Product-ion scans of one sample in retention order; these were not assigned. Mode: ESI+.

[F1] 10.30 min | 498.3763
```text
    201.9604  11
    205.0174  13
    205.1030  20
    207.1198  100
    208.1172  11
    213.1605  17
    239.0901  13
    261.1355  20
    297.2269  13
    309.3315  15
    323.2325  14
    332.1494  14
    334.1365  10
    368.2036  10
    386.3401  12
    444.4258  14
    495.2636  13
    496.5246  11
```

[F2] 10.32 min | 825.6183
```text
    261.1589  6
    270.1463  7
    272.1722  6
    288.1602  9
    289.1634  4
    306.1730  20
    307.1707  6
    316.1508  11
    332.1513  7
    334.1673  100
    335.1678  16
    350.1569  10
    352.1770  82
    353.1742  20
    464.2994  5
    530.3784  4
    768.5295  6
    770.5609  5
```

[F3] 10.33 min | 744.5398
```text
    223.0964  7
    251.0915  5
    308.1479  11
    309.1545  6
    324.2222  4
    536.3887  4
    552.5042  4
    572.3998  4
    575.2665  4
    630.3918  5
    632.4076  8
    633.4188  4
    666.5508  8
    684.5170  18
    685.5209  5
    688.4994  5
    742.5171  25
    744.5381  100
```

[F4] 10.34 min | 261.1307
```text
    184.1067  30
    188.0683  10
    210.8843  9
    220.0423  7
    261.1312  100
```

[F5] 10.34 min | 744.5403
```text
    205.0880  3
    251.0886  5
    269.1014  3
    308.1501  8
    309.1570  11
    310.1467  3
    551.5029  4
    554.3984  3
    572.4140  3
    603.5370  3
    632.4133  11
    666.5345  10
    682.5066  6
    684.5125  13
    685.5213  7
    688.5251  5
    742.5220  26
    744.5378  100
```

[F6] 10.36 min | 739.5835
```text
    188.1474  2
    216.1339  4
    234.1505  6
    244.1350  7
    251.0879  3
    260.1301  3
    262.1445  10
    263.1429  3
    280.1611  5
    288.1231  5
    290.1387  12
    291.1439  2
    306.1332  13
    307.1391  3
    308.1498  100
    309.1533  17
    310.1523  4
    630.4006  3
```

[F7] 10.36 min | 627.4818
```text
    173.1287  10
    179.0875  7
    185.1353  9
    193.0539  14
    195.0657  20
    203.1408  7
    211.0567  26
    213.0754  100
    214.0804  9
    223.0638  7
    265.2333  11
    327.0842  13
    339.2294  8
    362.1437  10
    362.3533  8
    369.3610  12
    565.3281  8
    568.2041  7
```

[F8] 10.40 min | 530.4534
```text
    169.9917  9
    243.0688  10
    243.1415  9
    246.2274  10
    289.0917  7
    292.2211  13
    351.2151  8
    362.3371  15
    363.1632  10
    402.2259  36
    403.2169  7
    405.2221  9
    430.2193  65
    431.2278  33
    432.2109  11
    435.2202  6
    528.5322  9
    530.4505  100
```

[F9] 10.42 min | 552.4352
```text
    173.1377  5
    201.0439  4
    225.0416  4
    243.2045  3
    267.0048  2
    271.2453  3
    282.2770  3
    294.2917  3
    296.2556  2
    305.1152  17
    310.3087  4
    387.1872  12
    447.2741  3
    499.4271  2
    515.4821  3
    550.4969  3
    550.6298  4
    552.4366  100
```

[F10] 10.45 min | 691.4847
```text
    184.0831  11
    252.0455  10
    254.2113  12
    327.0752  36
    328.0753  10
    348.2907  9
    386.2258  10
    419.2666  10
    439.2048  24
    453.2155  26
    454.2312  16
    555.4464  9
    565.3494  100
    566.3429  39
    567.3456  10
    579.3616  32
    580.3629  16
    691.4794  68
```

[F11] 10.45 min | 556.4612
```text
    167.9881  64
    223.0556  76
    224.0240  100
    225.2327  73
    235.1694  63
    252.2674  85
    276.1373  62
    279.2822  84
    282.0580  59
    283.0247  76
    324.2925  73
    363.3302  66
    386.3453  82
    509.2571  81
    521.4664  71
    553.4293  65
    554.4453  62
    554.5628  79
```

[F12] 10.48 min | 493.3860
```text
    185.0131  3
    211.1162  3
    223.1320  6
    269.1374  35
    270.1414  3
    300.2786  3
    317.3123  3
    320.7914  3
    381.2613  100
    382.2632  23
    383.2683  4
    415.7981  4
    493.3841  66
```

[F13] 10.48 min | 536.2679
```text
    224.2382  62
    225.1306  5
    225.2458  12
    226.2432  3
    239.1515  6
    252.2696  5
    253.2745  3
    261.2181  3
    270.2411  10
    271.2424  3
    282.2797  21
    295.2085  100
    296.2125  12
    299.3078  5
    313.2188  10
    369.2835  21
    493.4004  3
    534.5023  3
```

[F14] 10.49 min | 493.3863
```text
    182.0183  2
    223.1293  5
    269.1344  36
    270.1350  5
    363.1723  2
    381.2614  100
    382.2641  30
    383.2578  3
    384.3109  3
    491.5291  2
    493.3860  84
```

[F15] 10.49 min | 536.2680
```text
    207.1165  6
    224.2393  40
    225.1288  6
    225.2414  13
    250.2520  6
    251.0475  6
    252.2697  10
    253.2664  5
    270.2432  16
    281.3034  5
    282.2820  24
    295.2091  100
    296.2140  19
    299.3157  6
    313.2180  14
    369.2829  24
    370.2905  7
    377.1885  6
```

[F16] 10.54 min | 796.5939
```text
    168.0616  4
    186.0742  39
    187.0782  5
    191.0143  3
    204.0871  100
    205.0914  13
    207.2113  3
    209.0840  3
    237.2202  3
    265.1737  3
    537.3139  4
    539.3412  3
    752.3973  4
    792.5577  23
    793.0252  3
    793.5618  22
    793.6238  3
    794.5658  12
```

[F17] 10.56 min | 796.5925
```text
    186.0783  30
    187.0843  4
    204.0878  100
    205.0891  12
    265.0754  2
    287.1878  2
    537.3200  2
    575.5029  4
    792.5613  8
    793.5682  12
    794.5535  2
    794.6685  2
```

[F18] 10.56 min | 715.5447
```text
    173.1393  8
    175.1471  15
    187.0760  8
    225.0968  16
    226.0888  10
    228.1071  6
    251.1071  16
    253.1361  7
    267.1349  8
    280.1053  9
    299.2670  7
    345.1808  10
    358.0547  6
    402.2949  6
    632.4596  7
    656.4954  7
    698.4776  6
    713.4650  100
```

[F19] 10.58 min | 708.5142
```text
    327.0795  14
    438.2902  5
    453.2179  9
    454.2118  6
    548.3967  18
    550.4102  24
    551.4257  7
    565.3415  48
    566.3544  31
    567.3460  6
    579.3627  22
    580.3587  10
    594.4067  13
    595.4276  6
    691.4857  100
    692.4861  33
    693.4871  9
    706.5219  85
```

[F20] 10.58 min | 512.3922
```text
    175.0134  12
    205.1964  9
    208.1079  12
    224.2482  12
    226.2147  21
    233.2354  10
    253.2685  32
    254.2471  99
    254.2901  12
    255.2517  33
    261.2213  10
    281.2954  20
    282.2784  100
    283.2876  48
    311.2901  11
    311.3134  11
    386.1603  23
    509.4769  10
```

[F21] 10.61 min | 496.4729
```text
    212.2379  98
    213.2453  17
    226.2542  100
    227.2589  18
    237.1505  8
    237.2181  10
    240.2657  8
    256.2581  7
    259.2451  8
    272.2620  18
    286.3018  7
    333.3709  11
    335.1574  10
    407.1920  8
    441.7975  9
    447.1537  10
    452.1459  7
    494.5614  8
```

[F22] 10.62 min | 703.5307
```text
    177.0890  94
    178.0894  11
    193.1172  16
    209.1578  11
    265.1772  100
    266.1803  16
    299.0704  12
    324.1393  9
    337.2321  62
    338.2325  17
    340.3359  10
    343.0133  10
    359.0228  13
    374.1435  9
    425.3290  28
    426.3230  17
    430.0908  11
    497.3784  14
```

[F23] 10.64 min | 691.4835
```text
    283.2696  12
    298.2646  11
    327.0744  30
    328.0823  12
    424.1319  27
    439.2058  36
    440.2092  29
    453.2209  74
    454.2249  29
    455.2180  12
    551.3267  25
    565.3491  100
    566.3417  47
    567.3455  13
    576.5019  13
    579.3575  43
    580.3713  22
    691.4844  96
```

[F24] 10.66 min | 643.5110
```text
    177.0885  100
    178.0913  4
    179.1039  4
    193.1195  88
    194.1251  7
    249.1458  4
    265.1796  9
    337.2358  91
    338.2365  18
    339.2402  4
    353.2653  6
    353.2999  3
    355.2453  7
    497.3820  51
    498.3856  8
    499.4223  4
    532.3120  3
    587.5073  4
```

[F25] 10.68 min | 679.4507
```text
    257.2344  12
    282.2831  14
    283.2659  13
    409.3093  12
    455.1924  29
    496.2583  15
    511.2666  100
    512.2681  29
    552.3509  16
    567.3234  80
    568.3219  35
    623.3878  35
    624.3898  16
    676.6425  14
    677.3578  17
    677.4062  30
    677.4888  23
    677.5319  15
```

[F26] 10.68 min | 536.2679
```text
    197.1408  16
    209.1318  19
    211.1264  16
    211.1485  18
    217.1059  20
    238.2518  81
    243.2027  22
    261.2223  43
    281.0477  29
    282.2822  100
    283.2831  18
    284.2587  20
    295.2067  50
    299.0652  20
    301.0657  15
    445.2759  19
    533.4792  19
    533.5402  17
```

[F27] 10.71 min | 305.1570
```text
    167.9977  18
    183.0943  10
    202.8694  11
    208.1138  4
    215.9046  9
    217.8813  6
    241.0371  10
    252.9091  6
    262.1300  14
    305.1538  100
```

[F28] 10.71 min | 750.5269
```text
    279.0753  14
    280.0933  10
    298.1581  7
    305.0996  7
    323.1313  7
    340.0843  7
    439.1991  21
    453.2162  20
    551.3245  8
    565.3448  53
    566.3429  14
    567.3640  9
    579.3524  14
    691.4794  100
    692.4846  71
    693.4846  16
    693.5464  9
    709.3808  7
```

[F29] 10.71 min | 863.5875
```text
    215.1794  6
    217.1024  9
    233.1704  7
    293.0966  6
    309.1010  7
    310.0946  7
    311.1155  7
    312.1169  16
    337.2941  7
    448.1380  6
    637.4348  6
    667.0428  6
    801.5388  10
    803.5568  9
    804.6755  7
    861.5606  13
    861.6037  8
    863.5836  100
```

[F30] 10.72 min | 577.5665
```text
    237.2363  5
    251.0497  6
    252.0513  7
    264.1907  7
    282.2805  6
    296.2960  5
    310.3137  5
    313.3294  11
    322.3116  14
    323.3121  5
    324.3292  18
    339.3346  100
    340.3418  8
    341.3519  69
    342.3493  12
    356.3536  5
    575.4169  7
    575.5369  7
```

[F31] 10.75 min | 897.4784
```text
    203.1035  9
    206.1249  7
    267.1356  6
    415.1778  12
    471.2373  24
    563.2283  100
    563.2873  8
    564.2314  50
    565.2329  18
    566.2430  8
    569.3038  7
    619.2865  91
    620.3076  32
    675.3511  28
    675.4532  6
    677.3651  11
    732.3976  6
    880.4727  7
```

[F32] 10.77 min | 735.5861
```text
    227.1033  9
    250.1240  14
    251.1364  10
    279.1299  14
    280.1451  10
    298.1476  11
    381.2694  9
    391.2580  100
    392.2593  29
    393.2625  10
    409.2251  12
    409.2673  33
    521.3946  27
    522.3958  23
    571.3110  14
    652.5500  13
    732.4165  18
    735.5924  13
```

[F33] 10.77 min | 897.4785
```text
    206.1263  13
    415.1723  19
    445.1697  14
    471.2356  15
    513.2532  9
    515.2416  12
    563.2247  100
    564.2346  57
    619.2922  89
    620.3000  24
    621.2969  26
    623.7716  10
    675.3565  33
    676.3608  28
    711.2786  17
    731.4069  23
    768.3379  16
    769.3533  13
```

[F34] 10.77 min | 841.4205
```text
    187.0746  11
    206.1279  11
    307.1296  9
    323.2937  10
    415.1773  23
    513.2474  14
    548.3989  9
    563.2304  100
    563.2903  9
    564.2355  17
    565.2250  12
    565.4187  16
    603.4022  8
    619.2848  21
    620.3232  9
    675.3518  19
    711.2760  10
    821.5894  11
```

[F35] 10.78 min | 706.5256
```text
    205.1985  10
    218.1171  13
    225.0459  12
    243.0136  11
    263.2513  11
    298.2699  10
    327.0855  10
    408.2021  10
    439.1958  10
    453.2281  17
    454.2159  11
    474.3379  12
    530.3771  21
    579.3631  20
    594.4193  14
    691.4876  100
    692.4910  19
    706.5276  98
```

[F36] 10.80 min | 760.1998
```text
    223.0622  96
    224.0589  20
    225.0456  34
    258.2272  18
    267.0082  15
    281.0527  20
    283.2716  17
    299.0643  100
    300.0744  21
    301.0677  26
    355.0688  74
    356.0736  36
    357.0710  19
    359.0217  42
    361.0195  18
    757.5272  28
    757.5797  19
    758.5695  30
```

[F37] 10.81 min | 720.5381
```text
    307.1384  14
    366.1480  16
    417.8070  14
    436.2735  31
    452.3012  26
    548.3892  21
    562.4095  14
    564.4203  50
    564.4608  20
    565.4276  48
    574.2147  14
    577.3314  16
    608.4193  40
    609.4183  34
    676.5920  17
    705.5145  38
    706.5044  20
    720.5416  100
```

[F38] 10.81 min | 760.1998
```text
    223.0655  17
    224.0511  16
    227.0403  16
    266.9962  12
    281.0522  31
    283.2640  18
    286.0083  12
    297.0871  13
    299.0627  27
    300.0618  14
    355.0680  100
    356.0692  41
    359.0225  15
    370.2585  14
    376.9073  13
    429.0927  18
    705.4991  15
    757.5629  18
```

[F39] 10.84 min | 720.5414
```text
    260.1306  8
    278.1411  12
    390.2614  8
    436.2714  13
    452.2924  5
    496.2869  20
    497.2708  5
    548.3929  7
    549.3928  5
    579.3571  13
    580.3557  6
    608.4198  61
    609.4203  18
    703.4633  4
    704.4871  5
    705.4963  17
    706.5142  7
    720.5420  100
```

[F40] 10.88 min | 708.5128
```text
    299.0591  11
    327.0782  29
    453.2183  70
    454.2151  20
    455.2278  11
    458.3787  12
    528.0071  13
    565.3453  67
    566.3481  28
    579.3588  71
    580.3616  54
    581.3770  11
    691.4828  100
    692.4878  61
    693.4908  15
    704.9822  14
    705.4998  27
    706.5199  56
```

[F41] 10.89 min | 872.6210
```text
    236.1775  4
    290.1682  5
    298.1357  9
    305.1081  4
    316.1565  6
    318.1806  4
    323.2024  5
    342.1424  5
    362.1624  4
    380.1728  8
    385.2538  4
    390.2028  4
    395.2396  4
    420.2032  7
    811.5635  5
    812.5892  6
    870.5916  13
    872.6192  100
```

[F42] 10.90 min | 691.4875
```text
    191.1371  10
    327.0800  10
    439.2022  23
    453.2176  20
    454.2166  8
    465.2403  8
    527.3447  19
    565.3428  44
    566.3410  17
    567.3347  8
    568.3528  8
    577.3698  32
    578.3729  13
    579.3523  37
    626.3644  8
    688.5252  8
    689.4946  100
    691.4865  77
```

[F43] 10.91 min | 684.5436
```text
    193.0552  7
    221.0468  29
    223.0619  13
    239.0545  100
    241.0685  10
    257.0652  13
    295.1237  7
    295.1835  7
    352.3011  7
    439.2055  7
    465.2020  10
    499.2917  7
    543.2703  16
    557.2877  7
    565.3441  13
    591.3630  20
    669.4156  31
    682.4355  7
```

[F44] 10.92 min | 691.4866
```text
    221.2396  6
    237.1627  7
    258.1087  6
    327.0829  14
    439.2055  14
    453.2206  18
    465.2507  7
    527.3942  6
    564.3642  8
    565.3414  30
    566.3536  12
    577.3749  20
    578.3715  18
    579.3729  7
    593.4064  7
    595.3795  5
    638.5861  6
    689.4935  100
```

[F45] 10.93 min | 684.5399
```text
    193.0491  20
    195.0618  7
    211.0601  10
    221.0454  47
    239.0570  100
    240.0610  12
    257.0622  13
    295.1171  10
    313.1263  11
    429.0933  6
    439.2055  8
    465.2216  6
    543.2581  9
    557.2793  5
    591.3585  11
    668.1685  6
    669.4070  29
    670.4004  8
```

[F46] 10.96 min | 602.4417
```text
    196.9919  5
    205.0992  4
    224.2231  6
    251.2017  5
    258.2301  5
    259.2469  5
    320.2665  6
    333.2997  4
    336.3338  14
    337.3369  12
    353.3530  100
    354.3589  10
    355.3649  9
    362.3106  5
    381.3805  4
    425.3778  5
    489.3687  5
    600.5603  8
```

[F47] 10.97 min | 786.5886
```text
    191.1003  3
    216.1438  3
    225.0460  2
    235.1010  4
    246.2105  3
    279.0861  4
    281.0981  3
    290.1406  6
    309.2845  4
    405.3150  3
    450.2169  3
    546.3781  3
    554.2318  3
    579.3610  4
    674.4511  8
    675.4497  3
    784.5706  22
    786.5851  100
```

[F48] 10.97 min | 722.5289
```text
    327.0848  5
    338.1582  8
    401.2623  7
    453.2180  9
    548.3936  7
    577.3475  6
    579.3597  52
    580.3660  22
    581.3564  6
    584.3607  7
    608.4196  13
    609.4208  13
    610.4315  6
    703.4989  6
    705.5033  100
    706.5093  41
    707.5231  11
    720.5404  41
```

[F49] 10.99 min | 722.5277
```text
    306.1357  6
    328.0897  10
    450.2860  6
    453.2213  30
    454.2277  7
    565.3442  10
    579.3565  60
    580.3629  21
    583.3552  10
    584.3594  6
    593.3843  8
    608.4095  19
    608.4606  6
    703.4894  22
    705.4997  100
    706.5027  36
    707.5123  24
    720.5374  36
```

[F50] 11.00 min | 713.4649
```text
    225.0910  9
    237.1107  10
    241.1183  7
    282.2762  7
    284.2651  15
    311.0776  7
    313.2134  8
    363.1707  13
    415.1044  7
    516.4733  6
    565.3235  6
    566.3574  6
    567.3497  9
    580.4444  6
    692.4816  16
    693.4900  24
    711.4495  9
    713.4658  100
```

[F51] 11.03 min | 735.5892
```text
    233.1310  14
    279.1284  20
    297.1456  12
    329.2523  13
    335.2687  11
    363.2627  11
    391.2587  100
    392.2589  14
    409.2682  39
    493.3995  13
    497.2800  11
    521.3920  70
    522.4075  24
    539.4244  11
    600.4673  10
    651.5377  17
    652.5364  20
    735.5933  26
```

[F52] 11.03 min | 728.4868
```text
    199.0790  5
    277.2134  3
    288.1588  3
    289.1425  6
    291.2096  5
    335.1246  4
    360.2334  4
    363.1906  4
    364.1736  3
    419.2366  6
    627.5448  4
    658.4469  4
    675.3576  5
    685.4218  4
    725.4545  4
    726.1442  5
    726.4837  5
    728.4827  100
```

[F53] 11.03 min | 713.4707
```text
    225.0454  7
    229.1781  11
    251.0242  9
    312.3427  7
    327.0967  7
    328.0806  10
    350.3521  7
    355.0655  8
    363.1800  7
    414.0898  7
    426.0472  7
    463.3252  7
    523.4753  7
    524.4701  8
    551.3198  7
    567.3554  12
    693.4799  10
    713.4677  100
```

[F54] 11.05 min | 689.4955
```text
    195.0645  4
    197.0825  3
    198.0891  2
    223.0611  4
    241.0719  23
    242.0728  2
    297.1390  2
    328.0813  2
    465.2484  5
    565.3455  3
    577.3719  17
    578.3741  6
    578.4219  2
    579.3820  10
    580.3907  5
    686.5488  4
    687.5402  3
    689.4961  100
```

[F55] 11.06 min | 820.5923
```text
    186.0702  2
    204.0851  3
    226.0789  2
    239.0526  3
    250.0814  3
    307.1843  3
    307.2889  3
    471.3712  2
    538.3331  14
    564.3513  13
    603.5370  2
    617.5510  3
    705.5045  4
    706.5092  6
    723.3496  3
    817.0871  4
    818.4223  3
    820.5927  100
```

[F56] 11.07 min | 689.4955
```text
    180.0425  2
    195.0695  4
    197.0827  4
    222.0458  2
    223.0596  5
    239.0620  4
    241.0715  8
    242.0727  2
    353.1202  2
    453.2214  3
    465.2445  6
    565.3356  2
    577.3703  16
    578.3694  10
    579.3819  6
    686.4297  4
    686.5477  4
    689.4977  100
```

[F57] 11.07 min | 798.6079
```text
    186.0758  17
    186.0912  16
    204.0873  100
    205.0911  15
    206.0949  6
    348.1060  6
    358.1410  7
    443.4131  6
    529.3697  19
    538.3312  8
    565.3419  6
    626.4360  7
    688.5135  6
    703.4829  6
    705.5131  8
    794.5650  11
    795.5864  11
    796.6342  10
```

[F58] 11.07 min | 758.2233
```text
    221.0810  12
    225.0403  11
    239.0979  36
    281.0507  33
    299.0617  100
    300.0659  27
    326.9644  11
    343.0094  12
    344.9675  13
    355.0695  33
    359.0284  46
    360.0345  16
    361.0213  19
    415.0373  45
    417.0287  12
    429.0887  19
    430.0931  10
    503.1109  12
```

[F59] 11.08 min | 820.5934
```text
    191.1395  2
    204.0853  7
    305.2523  4
    306.1297  2
    309.0948  3
    327.0755  3
    347.2861  2
    538.3380  6
    564.3508  8
    565.3507  3
    576.4758  2
    637.3470  2
    691.5012  2
    706.5115  3
    710.4453  2
    816.4354  2
    816.6018  2
    820.5898  100
```

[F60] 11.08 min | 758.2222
```text
    225.0426  19
    239.0938  27
    281.0515  33
    299.0638  100
    300.0634  15
    301.0627  16
    341.0158  26
    343.0126  13
    355.0688  42
    356.0688  18
    359.0286  66
    360.0304  24
    361.0252  16
    415.0370  55
    416.0371  14
    429.0864  22
    430.0869  8
    503.1081  8
```

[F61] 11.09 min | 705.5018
```text
    189.1537  7
    191.1481  7
    262.1947  6
    297.0798  6
    327.0784  30
    439.2003  9
    453.2197  65
    454.2205  22
    538.2370  6
    565.3398  8
    579.3613  100
    580.3704  68
    581.3592  16
    582.3636  7
    691.4966  11
    692.5023  7
    703.5155  16
    705.5079  77
```

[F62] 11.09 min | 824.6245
```text
    186.0772  34
    186.1244  7
    204.0888  100
    205.0920  19
    246.1460  7
    285.0723  7
    287.1944  8
    305.2893  7
    538.3256  7
    564.3625  7
    604.5449  8
    659.4178  10
    705.5040  12
    706.4954  8
    713.4795  9
    820.5937  62
    821.5913  70
    822.5926  66
```

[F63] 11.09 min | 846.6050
```text
    219.9805  3
    226.0725  3
    227.0252  3
    345.1670  3
    385.2339  2
    564.3404  12
    565.3435  3
    591.3614  3
    624.9851  2
    636.2678  5
    746.5983  2
    787.5070  2
    790.5726  2
    807.9999  3
    843.7526  2
    844.1675  2
    844.7145  4
    846.6062  100
```

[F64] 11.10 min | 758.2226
```text
    225.0445  16
    239.0942  27
    281.0515  25
    285.0115  12
    299.0622  100
    300.0630  24
    301.0576  8
    341.0156  23
    344.9749  13
    355.0708  27
    356.0701  14
    359.0281  60
    360.0292  21
    361.0262  11
    415.0357  37
    416.0355  12
    429.0887  19
    430.0902  8
```

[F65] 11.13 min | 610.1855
```text
    221.0834  33
    239.0957  37
    267.0019  14
    281.0476  13
    285.0092  64
    286.0153  11
    287.0089  12
    299.0640  48
    300.0671  17
    344.9771  13
    355.0694  100
    356.0717  37
    357.0764  19
    373.0852  10
    400.9847  30
    415.0361  12
    419.0013  36
    419.9938  15
```

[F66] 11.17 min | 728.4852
```text
    190.0569  2
    243.0542  1
    293.2332  2
    393.2059  2
    420.3124  2
    477.0298  1
    573.4702  2
    582.3667  2
    617.4533  1
    683.4366  2
    707.4984  2
    708.5184  2
    708.5679  1
    709.5037  1
    725.4662  2
    726.4640  3
    726.5233  3
    728.4826  100
```

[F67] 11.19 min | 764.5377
```text
    239.0946  15
    240.0967  10
    299.0676  19
    300.0635  12
    301.0583  24
    355.0746  9
    360.0210  9
    361.0253  15
    383.1337  9
    417.0248  8
    453.2238  8
    579.3590  43
    581.3679  9
    705.4000  16
    705.5009  100
    706.5024  39
    707.5195  9
    727.4864  11
```

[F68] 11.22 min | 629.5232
```text
    167.9896  10
    199.1651  10
    221.0453  10
    263.2733  9
    283.3230  8
    285.0120  13
    292.3014  14
    299.0619  11
    300.0767  9
    305.0204  8
    333.2873  9
    357.0698  12
    373.2839  40
    374.0746  8
    374.2935  8
    518.3448  9
    613.5623  10
    629.5276  100
```

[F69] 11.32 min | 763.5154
```text
    383.1553  9
    416.0370  13
    453.2185  29
    455.2328  12
    467.2991  8
    552.3216  9
    575.4825  10
    579.3599  79
    580.3574  19
    607.3791  13
    608.3906  8
    648.2899  15
    663.4525  13
    664.3160  26
    697.3195  9
    705.4984  100
    706.4028  9
    706.5105  11
```

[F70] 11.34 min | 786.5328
```text
    439.2047  10
    495.2641  16
    496.2673  6
    551.3337  50
    552.3333  30
    559.8278  4
    607.3872  100
    608.3937  58
    609.3857  5
    663.4547  28
    664.4485  12
    665.3141  5
    665.4678  7
    666.3207  7
    681.3195  5
    727.4813  5
    728.4876  10
    784.2222  6
```

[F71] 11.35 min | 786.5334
```text
    440.2031  12
    495.2667  25
    496.2616  18
    497.2734  10
    549.4403  7
    551.3276  91
    552.3325  31
    553.3380  7
    583.8897  8
    601.4989  6
    607.3912  100
    608.3912  27
    609.4028  8
    663.4630  38
    664.3165  7
    664.4595  28
    665.4647  12
    727.4784  12
```

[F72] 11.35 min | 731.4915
```text
    219.1726  5
    495.2585  6
    551.3290  16
    591.3596  5
    607.3922  10
    647.4219  19
    648.4411  5
    686.4388  29
    687.4453  39
    688.4488  5
    689.4540  5
    692.4184  7
    708.3344  5
    720.3792  5
    722.3788  5
    727.4817  34
    728.4889  100
    729.4941  40
```

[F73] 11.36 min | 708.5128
```text
    327.0842  48
    453.2180  81
    454.2267  20
    495.2625  47
    496.2687  35
    551.3262  96
    552.3357  49
    579.3578  100
    580.3695  26
    581.3712  22
    607.3966  62
    608.3954  37
    609.4031  16
    663.4525  23
    664.4539  27
    687.4417  33
    705.5068  56
    706.5090  24
```

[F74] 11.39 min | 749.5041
```text
    231.0569  21
    363.1823  15
    495.2612  42
    496.2891  17
    551.3322  47
    552.3396  20
    553.3514  22
    580.3690  15
    583.2989  15
    607.3859  100
    663.4509  59
    665.4598  17
    685.4277  33
    686.4618  19
    705.5031  31
    706.5055  47
    709.4000  14
    747.6191  27
```

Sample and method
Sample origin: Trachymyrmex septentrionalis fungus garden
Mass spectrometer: maXis
Study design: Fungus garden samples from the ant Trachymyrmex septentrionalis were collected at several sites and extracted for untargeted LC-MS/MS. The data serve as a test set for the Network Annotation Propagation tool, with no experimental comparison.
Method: C18 reversed phase, ESI, maXis Q-TOF
Material: fungus garden
Extract: dichloromethane/methanol
Data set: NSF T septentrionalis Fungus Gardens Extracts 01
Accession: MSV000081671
